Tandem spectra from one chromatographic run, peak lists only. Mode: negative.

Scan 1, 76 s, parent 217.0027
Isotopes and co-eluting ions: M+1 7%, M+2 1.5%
ProductMz	rel_int
59.0124	100
132.9810	2
174.9916	42
217.0032	17

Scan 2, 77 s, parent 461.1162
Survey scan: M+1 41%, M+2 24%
ProductMz	rel_int
57.0664	4
89.0414	89
281.0164	37
282.9954	7
325.8854	4
339.0033	13
355.0358	6
371.0662	100
408.4160	4
445.0858	9

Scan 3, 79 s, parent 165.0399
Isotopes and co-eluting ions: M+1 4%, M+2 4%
ProductMz	rel_int
74.9895	5
91.0207	4
93.0000	6
149.0085	100
165.0398	16

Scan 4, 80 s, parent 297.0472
ProductMz	rel_int
149.0085	75
184.1083	7
264.9843	42
281.0154	32
297.0469	100

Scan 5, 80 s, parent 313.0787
ProductMz	rel_int
56.0787	4
74.9893	13
86.0571	4
91.0207	100
93.0001	12
106.8742	5
232.0809	6

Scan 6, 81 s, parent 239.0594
ProductMz	rel_int
74.9893	3
91.0207	10
149.0083	2
223.0280	100

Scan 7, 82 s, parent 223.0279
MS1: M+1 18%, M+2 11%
ProductMz	rel_int
74.9893	5
92.9999	2
95.9860	1
149.0085	4
206.9965	2
223.0281	100

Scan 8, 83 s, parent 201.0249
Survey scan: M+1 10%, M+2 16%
ProductMz	rel_int
59.0124	100
157.0349	5
159.0139	6
201.0249	12

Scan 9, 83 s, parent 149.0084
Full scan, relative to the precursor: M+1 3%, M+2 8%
ProductMz	rel_int
65.0131	10
65.9971	6
69.9697	4
74.9892	4
91.0288	6
93.0005	8
107.0602	5
131.0607	6
149.0085	100

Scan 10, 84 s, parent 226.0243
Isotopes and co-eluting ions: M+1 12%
ProductMz	rel_int
66.9177	2
76.9859	2
136.0334	2
209.9948	2
226.0257	100

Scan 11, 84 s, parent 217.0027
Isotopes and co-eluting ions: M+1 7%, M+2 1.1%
ProductMz	rel_int
59.0124	100
132.9807	4
174.9915	44
217.0025	15

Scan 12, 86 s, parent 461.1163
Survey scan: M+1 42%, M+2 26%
ProductMz	rel_int
89.0414	76
124.8814	4
264.9856	5
281.0155	21
282.9955	8
339.0045	14
339.8458	4
371.0659	100
384.8726	4
445.0850	9

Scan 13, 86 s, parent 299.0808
ProductMz	rel_int
59.0124	100
149.0087	17
150.9877	6
167.0189	6
223.0278	6
239.0588	12
266.9636	7
282.9948	39
283.0230	3

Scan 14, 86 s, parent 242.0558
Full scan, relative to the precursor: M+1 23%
ProductMz	rel_int
91.0207	5
92.0202	3
93.0177	3
224.0285	37
225.0250	7
226.0258	100

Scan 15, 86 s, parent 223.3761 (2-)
ProductMz	rel_int
74.9893	100
93.0000	36
149.0088	60
150.0085	8
206.9971	40
223.3746	9
241.0383	17

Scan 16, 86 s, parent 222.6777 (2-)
ProductMz	rel_int
74.9894	100
93.0001	37
149.0085	65
206.9966	33
241.0394	25

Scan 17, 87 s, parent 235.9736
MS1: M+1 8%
ProductMz	rel_int
59.0124	100
69.1918	4
73.1002	3
78.6792	4
107.2376	4
113.0715	3
116.4644	4

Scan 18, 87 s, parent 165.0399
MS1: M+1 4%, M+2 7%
ProductMz	rel_int
74.9893	5
91.0207	5
93.0000	8
149.0085	100
165.0399	14

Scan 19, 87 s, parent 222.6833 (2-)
ProductMz	rel_int
74.9893	100
92.9998	43
149.0088	65
206.9966	49
241.0387	19

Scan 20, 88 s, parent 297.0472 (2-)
ProductMz	rel_int
55.6639	4
109.9042	5
123.5348	5
149.0085	77
264.9849	52
281.0166	32
282.9957	6
297.0471	100
299.0268	62
315.0573	22

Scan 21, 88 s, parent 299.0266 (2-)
ProductMz	rel_int
59.0124	100
149.0088	16
150.9874	5
167.0189	4
223.0288	6
239.0599	10
266.9620	3
282.9947	30
299.0222	17
301.0047	5

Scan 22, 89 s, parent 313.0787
ProductMz	rel_int
74.9894	10
76.9856	3
91.0207	100
93.0003	17
121.0383	3
223.0282	18
300.8872	4

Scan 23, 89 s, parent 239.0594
ProductMz	rel_int
74.9893	3
91.0207	11
149.0086	6
223.0280	100

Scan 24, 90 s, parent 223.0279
ProductMz	rel_int
74.9893	5
93.0000	2
149.0084	4
150.9879	1
206.9965	3
207.0135	1
223.0280	100

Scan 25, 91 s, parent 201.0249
ProductMz	rel_int
59.0124	100
157.0349	5
159.0138	5
201.0250	12

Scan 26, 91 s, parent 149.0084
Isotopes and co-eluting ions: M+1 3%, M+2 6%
ProductMz	rel_int
65.0131	5
65.9972	5
74.9893	9
87.0526	4
91.0286	5
92.9998	6
107.0603	4
121.1344	3
131.0600	5
149.0085	100

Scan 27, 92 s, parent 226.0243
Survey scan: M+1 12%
ProductMz	rel_int
58.9627	3
59.0120	2
72.0372	3
209.9753	6
209.9933	4
226.0260	100

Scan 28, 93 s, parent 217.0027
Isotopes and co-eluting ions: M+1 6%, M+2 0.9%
ProductMz	rel_int
59.0124	100
174.9917	42
217.0028	15

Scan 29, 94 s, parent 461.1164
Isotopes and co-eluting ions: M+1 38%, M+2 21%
ProductMz	rel_int
89.0414	80
249.9668	4
264.9848	5
281.0161	28
282.9950	9
339.0039	14
355.0345	6
357.0148	5
371.0662	100
445.0850	10

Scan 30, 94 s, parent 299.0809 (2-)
ProductMz	rel_int
59.0124	100
104.7845	4
149.0087	20
150.9877	9
167.0192	5
217.0033	4
239.0598	16
266.9636	10
282.9951	85
301.0041	30

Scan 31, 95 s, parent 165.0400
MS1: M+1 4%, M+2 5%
ProductMz	rel_int
74.9894	4
91.0209	5
93.0000	7
149.0085	100
165.0398	12

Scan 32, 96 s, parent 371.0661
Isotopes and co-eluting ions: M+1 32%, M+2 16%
ProductMz	rel_int
89.0414	23
133.0298	4
149.0085	38
179.2150	4
217.8215	5
223.0281	100

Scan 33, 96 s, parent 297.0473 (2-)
ProductMz	rel_int
91.2173	14
104.4485	14
140.4197	15
149.0083	72
170.6516	14
264.9848	42
281.0183	28
297.0474	100
299.0266	61
315.0594	25

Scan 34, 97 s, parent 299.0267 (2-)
ProductMz	rel_int
59.0124	100
149.0084	21
167.0196	5
217.0025	3
239.0594	16
266.9636	4
267.7406	2
282.9950	40
299.0256	14
301.0048	12

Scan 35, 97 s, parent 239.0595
ProductMz	rel_int
74.9893	3
91.0207	11
92.9999	2
149.0085	40
167.0192	6
223.0281	100
239.0595	10

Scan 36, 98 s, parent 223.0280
ProductMz	rel_int
74.9893	4
92.9999	3
149.0083	4
206.9962	2
223.0280	100

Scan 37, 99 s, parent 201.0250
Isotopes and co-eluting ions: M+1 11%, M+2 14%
ProductMz	rel_int
59.0124	100
157.0348	5
159.0139	7
201.0249	12

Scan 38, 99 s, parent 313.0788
ProductMz	rel_int
74.9893	13
91.0207	100
93.0000	15

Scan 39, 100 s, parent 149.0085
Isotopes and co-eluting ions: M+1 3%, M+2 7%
ProductMz	rel_int
62.9747	3
65.0130	7
65.9970	5
74.9893	10
91.0288	3
92.9998	7
131.0603	4
149.0085	100

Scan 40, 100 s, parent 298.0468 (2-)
ProductMz	rel_int
115.7997	4
149.0086	42
150.0081	26
265.9848	34
282.0169	18
283.9968	5
298.0478	100
300.0273	49
313.7856	5
316.0578	22

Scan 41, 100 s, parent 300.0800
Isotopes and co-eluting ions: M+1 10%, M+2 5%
ProductMz	rel_int
57.9194	7
59.0124	100
60.0159	12
72.9058	8
89.9274	8
150.0089	15
151.0052	10
240.0601	14
283.9963	33

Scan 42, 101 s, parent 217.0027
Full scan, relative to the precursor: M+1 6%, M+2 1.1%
ProductMz	rel_int
59.0124	100
132.9810	2
169.8833	2
174.9917	39
217.0024	17

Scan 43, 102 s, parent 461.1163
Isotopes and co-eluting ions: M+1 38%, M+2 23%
ProductMz	rel_int
61.9816	4
89.0414	83
248.8033	4
281.0165	29
282.9951	7
339.0027	14
342.1620	5
355.0375	6
371.0660	100
445.0847	8

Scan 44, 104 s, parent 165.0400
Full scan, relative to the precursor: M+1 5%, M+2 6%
ProductMz	rel_int
74.9892	5
91.0207	3
93.0000	6
149.0085	100
165.0399	13

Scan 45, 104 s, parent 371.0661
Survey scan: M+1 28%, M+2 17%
ProductMz	rel_int
69.0289	5
89.0416	29
149.0090	37
171.0321	7
223.0279	100

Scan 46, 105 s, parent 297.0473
ProductMz	rel_int
74.9895	2
89.0421	2
149.0085	71
165.8192	1
223.0275	3
264.9844	46
281.0160	28
282.9954	8
297.0475	100

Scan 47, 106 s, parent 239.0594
ProductMz	rel_int
74.9892	4
89.0413	3
91.0207	7
93.0000	3
149.0085	100
167.0192	22
223.0280	85
239.0594	42

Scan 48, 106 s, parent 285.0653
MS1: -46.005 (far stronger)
ProductMz	rel_int
57.3509	23
59.0125	20
62.7083	24
63.3607	21
63.5318	20
104.2206	27
147.6124	26
148.1936	31
225.0248	100

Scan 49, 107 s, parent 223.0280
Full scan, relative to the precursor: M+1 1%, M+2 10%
ProductMz	rel_int
74.9893	6
93.0000	3
149.0086	4
206.9964	3
223.0280	100

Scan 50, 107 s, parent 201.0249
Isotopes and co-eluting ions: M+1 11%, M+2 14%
ProductMz	rel_int
59.0124	100
157.0347	5
159.0139	6
201.0251	12

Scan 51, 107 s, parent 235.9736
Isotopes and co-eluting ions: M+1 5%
ProductMz	rel_int
59.0124	100
62.0094	3
84.9219	4
179.9007	5
191.9837	5

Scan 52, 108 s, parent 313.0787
ProductMz	rel_int
74.9893	10
91.0207	100
92.9999	15
297.0483	2

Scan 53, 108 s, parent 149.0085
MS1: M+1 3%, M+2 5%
ProductMz	rel_int
65.0131	8
65.9970	8
74.9892	4
91.0289	7
93.0000	13
149.0085	100

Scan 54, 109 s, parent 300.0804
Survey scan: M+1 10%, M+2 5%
ProductMz	rel_int
59.0124	100
60.0156	8
88.9505	5
143.9948	5
149.0083	9
150.0087	11
213.9900	5
240.0596	15
283.9946	35

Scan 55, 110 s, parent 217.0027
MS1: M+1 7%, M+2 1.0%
ProductMz	rel_int
59.0124	100
132.9811	3
174.9916	45
217.0022	14

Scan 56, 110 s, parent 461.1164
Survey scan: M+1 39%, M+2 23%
ProductMz	rel_int
59.9090	3
89.0414	78
281.0160	27
282.9951	6
284.9365	4
339.0036	20
355.0355	8
371.0658	100
445.0861	8
461.1125	6

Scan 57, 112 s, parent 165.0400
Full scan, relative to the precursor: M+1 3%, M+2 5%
ProductMz	rel_int
74.9891	5
91.0207	4
92.9999	5
149.0085	100
165.0400	15

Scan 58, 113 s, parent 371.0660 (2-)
ProductMz	rel_int
89.0413	21
141.4169	4
149.0085	35
183.6957	3
186.3128	3
192.5096	3
223.0279	100
238.0187	3
239.9997	4
339.0023	4

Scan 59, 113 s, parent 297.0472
ProductMz	rel_int
74.9893	3
92.9998	3
149.0085	63
223.0282	4
264.9846	47
273.9241	1
281.0157	23
282.9957	4
297.0472	100

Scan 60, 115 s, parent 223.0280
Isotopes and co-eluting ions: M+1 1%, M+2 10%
ProductMz	rel_int
74.9892	4
93.0000	3
149.0086	3
206.9965	3
223.0279	100

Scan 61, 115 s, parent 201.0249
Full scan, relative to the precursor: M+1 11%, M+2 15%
ProductMz	rel_int
59.0124	100
157.0345	5
159.0140	7
201.0250	12

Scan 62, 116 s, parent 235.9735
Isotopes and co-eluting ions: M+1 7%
ProductMz	rel_int
59.0124	100
128.9315	4
163.0319	4
191.9833	9
210.8232	4

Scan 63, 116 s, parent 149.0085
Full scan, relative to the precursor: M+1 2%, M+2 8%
ProductMz	rel_int
65.0131	12
65.9970	10
74.9896	5
91.0288	7
92.9999	8
107.0858	5
108.0436	5
149.0083	100

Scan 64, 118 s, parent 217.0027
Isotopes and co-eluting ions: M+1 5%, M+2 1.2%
ProductMz	rel_int
59.0124	100
132.9812	2
174.9916	40
217.0027	18

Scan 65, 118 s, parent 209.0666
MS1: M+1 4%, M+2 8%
ProductMz	rel_int
59.0125	2
74.9895	5
79.0929	2
92.9999	4
149.0085	100
150.9883	3
167.0193	6

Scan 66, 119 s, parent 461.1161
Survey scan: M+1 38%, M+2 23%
ProductMz	rel_int
89.0414	73
164.9406	3
281.0164	28
299.0290	3
339.0033	15
355.0327	6
371.0661	100
402.6852	3
445.0831	6
461.1177	4

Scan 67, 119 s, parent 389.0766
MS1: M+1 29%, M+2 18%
ProductMz	rel_int
149.0086	2
208.9758	38
266.9637	11
282.9952	67
299.0265	100
301.0057	9
317.0367	4
373.0455	5

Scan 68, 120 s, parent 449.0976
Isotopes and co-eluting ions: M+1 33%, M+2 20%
ProductMz	rel_int
208.9762	20
268.9435	27
282.9947	39
299.0264	100
301.0054	5
340.9835	6
342.9633	22
358.9924	22
377.0048	7
389.0765	13

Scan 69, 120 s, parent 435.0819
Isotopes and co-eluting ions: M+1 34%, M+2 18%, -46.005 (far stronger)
ProductMz	rel_int
59.0125	18
68.0682	4
208.9762	14
222.2229	4
250.9293	4
282.9952	41
299.0266	100
301.0077	6
389.0779	11
392.7711	4

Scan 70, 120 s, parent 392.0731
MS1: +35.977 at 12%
ProductMz	rel_int
209.9760	16
210.9723	16
211.9744	14
283.9956	26
284.9933	29
285.9933	64
300.0259	25
301.0241	46
302.0250	100
376.0448	9

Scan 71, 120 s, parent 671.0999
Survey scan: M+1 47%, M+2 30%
ProductMz	rel_int
73.4123	6
85.9619	7
88.1719	7
115.1952	7
133.2494	7
134.2575	8
300.6405	7
318.8013	7
491.0004	100

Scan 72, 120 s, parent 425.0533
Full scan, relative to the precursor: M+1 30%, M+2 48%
ProductMz	rel_int
88.9548	87
122.1248	80
123.0652	66
211.7557	87
412.0554	100

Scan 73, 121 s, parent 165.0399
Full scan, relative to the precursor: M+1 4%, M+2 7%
ProductMz	rel_int
74.9893	7
91.0207	4
93.0000	4
149.0085	100
165.0399	16

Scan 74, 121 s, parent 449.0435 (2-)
ProductMz	rel_int
208.9752	20
225.0079	5
268.9438	18
282.9950	40
299.0266	100
342.9637	17
358.9946	13
377.0036	7
389.0761	10
449.0432	25

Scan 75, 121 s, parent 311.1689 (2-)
ProductMz	rel_int
94.9774	4
114.8798	3
122.0626	4
125.5305	3
142.7120	4
179.5169	4
183.0116	14
188.5517	3
198.0000	4
311.1687	100

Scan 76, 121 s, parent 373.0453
ProductMz	rel_int
74.9894	11
89.0414	8
91.0206	100
93.0000	10
225.0070	36
266.9648	8
282.9948	33
357.0139	75
358.9935	29
373.0471	22

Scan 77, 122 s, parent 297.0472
ProductMz	rel_int
74.9893	3
89.0414	2
94.1330	2
149.0084	59
181.0284	2
223.0293	3
264.9843	37
281.0163	24
282.9952	5
297.0471	100

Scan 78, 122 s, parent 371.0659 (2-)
ProductMz	rel_int
75.8962	9
79.3575	8
85.1511	9
89.0413	49
107.2363	9
107.9778	10
118.8162	10
130.2579	11
149.0085	36
223.0280	100

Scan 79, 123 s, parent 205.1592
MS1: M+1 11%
ProductMz	rel_int
65.1607	4
66.9707	3
84.5571	3
137.1270	4
205.1593	100

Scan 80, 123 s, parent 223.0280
ProductMz	rel_int
74.9894	4
93.0000	3
149.0083	4
206.9957	2
223.0279	100

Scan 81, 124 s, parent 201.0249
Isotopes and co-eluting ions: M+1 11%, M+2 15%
ProductMz	rel_int
59.0124	100
157.0347	5
159.0140	6
201.0249	13

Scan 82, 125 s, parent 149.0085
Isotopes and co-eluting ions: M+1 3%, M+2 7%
ProductMz	rel_int
59.9658	1
65.0132	1
74.9893	6
93.0000	6
136.9722	1
149.0085	100

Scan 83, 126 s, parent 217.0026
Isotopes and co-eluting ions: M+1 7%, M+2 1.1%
ProductMz	rel_int
59.0124	100
132.9807	2
174.9915	38
217.0023	15

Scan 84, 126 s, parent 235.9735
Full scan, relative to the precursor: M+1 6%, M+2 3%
ProductMz	rel_int
51.2213	3
59.0124	100
59.1757	3
79.4327	3
181.5632	5
191.9826	5

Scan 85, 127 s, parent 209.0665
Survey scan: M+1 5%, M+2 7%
ProductMz	rel_int
52.9469	2
63.9400	2
74.9890	4
75.9778	3
80.0495	3
92.9999	5
149.0085	100
167.0188	6

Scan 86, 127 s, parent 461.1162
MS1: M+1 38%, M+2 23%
ProductMz	rel_int
89.0414	85
233.2559	4
264.9835	4
279.8440	3
281.0161	27
282.9955	9
339.0006	14
355.0366	4
371.0662	100
445.0850	8

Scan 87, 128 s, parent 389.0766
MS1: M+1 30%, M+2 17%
ProductMz	rel_int
208.9757	36
266.9639	9
282.9952	67
299.0265	100
301.0061	8
317.0387	2
373.0454	3

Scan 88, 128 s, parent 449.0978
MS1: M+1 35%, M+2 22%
ProductMz	rel_int
89.0414	13
91.9415	10
208.9757	19
266.9643	14
281.2520	12
282.9948	54
299.0265	100
355.3691	14

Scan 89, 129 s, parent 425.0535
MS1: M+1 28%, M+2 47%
ProductMz	rel_int
59.6550	99
71.8809	87
83.0814	77
96.8285	96
191.6109	100
261.7963	98
350.5223	99

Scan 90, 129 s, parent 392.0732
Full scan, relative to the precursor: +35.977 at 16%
ProductMz	rel_int
208.9747	17
209.9748	15
245.3028	17
269.9615	16
283.9947	17
284.9933	25
285.9919	64
300.0260	39
301.0252	60
302.0248	100

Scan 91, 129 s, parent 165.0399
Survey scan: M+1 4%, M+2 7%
ProductMz	rel_int
74.9893	8
91.0206	5
92.9999	6
149.0084	100
165.0399	16

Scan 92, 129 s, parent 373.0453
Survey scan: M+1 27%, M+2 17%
ProductMz	rel_int
74.9894	13
89.0415	8
91.0206	100
93.0000	15
149.0083	6
223.0281	6
225.0078	17
282.9950	11
357.0126	38
358.9932	20

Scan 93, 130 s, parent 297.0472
ProductMz	rel_int
79.9007	4
115.0670	4
149.0085	74
196.0493	4
223.0290	5
264.9846	44
281.0156	20
282.9962	6
294.2045	4
297.0471	100

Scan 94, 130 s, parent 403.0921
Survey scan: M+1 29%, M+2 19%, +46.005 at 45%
ProductMz	rel_int
89.0415	18
264.9849	43
267.0015	4
281.0161	13
282.9958	8
297.0113	6
299.0266	13
301.0033	4
313.0425	100
387.0605	9

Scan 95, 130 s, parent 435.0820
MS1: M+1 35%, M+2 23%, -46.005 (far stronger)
ProductMz	rel_int
59.0124	46
83.8772	11
186.1937	13
208.9751	18
282.9955	33
299.0262	100

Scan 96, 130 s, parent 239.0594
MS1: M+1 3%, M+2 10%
ProductMz	rel_int
91.0207	10
92.9999	2
149.0083	7
223.0279	100
239.0601	2

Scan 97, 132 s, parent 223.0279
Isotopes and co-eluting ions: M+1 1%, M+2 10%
ProductMz	rel_int
74.9893	5
93.0000	3
149.0085	3
206.9965	3
223.0279	100

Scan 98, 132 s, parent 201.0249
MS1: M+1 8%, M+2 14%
ProductMz	rel_int
59.0124	100
157.0347	5
159.0141	5
201.0250	10

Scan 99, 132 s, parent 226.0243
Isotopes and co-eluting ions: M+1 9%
ProductMz	rel_int
74.9891	3
75.9887	2
93.0000	3
149.0078	2
150.0078	5
151.0050	2
166.0405	2
209.9755	3
209.9939	2
226.0259	100

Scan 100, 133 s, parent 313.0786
ProductMz	rel_int
74.9892	4
89.0414	10
91.0207	29
93.0000	5
223.0280	100
297.0474	10

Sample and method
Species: Homo sapiens
Acquired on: Thermo Scientific Q Exactive Orbitrap
Run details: time: 1 month after transplantation; clinical group: secondary progressive multiple sclerosis; method: lipidomics negative mode; material: cerebrospinal fluid; treatment: intracerebroventricular transplantation of allogeneic neural stem cells; time group: FU1
Title: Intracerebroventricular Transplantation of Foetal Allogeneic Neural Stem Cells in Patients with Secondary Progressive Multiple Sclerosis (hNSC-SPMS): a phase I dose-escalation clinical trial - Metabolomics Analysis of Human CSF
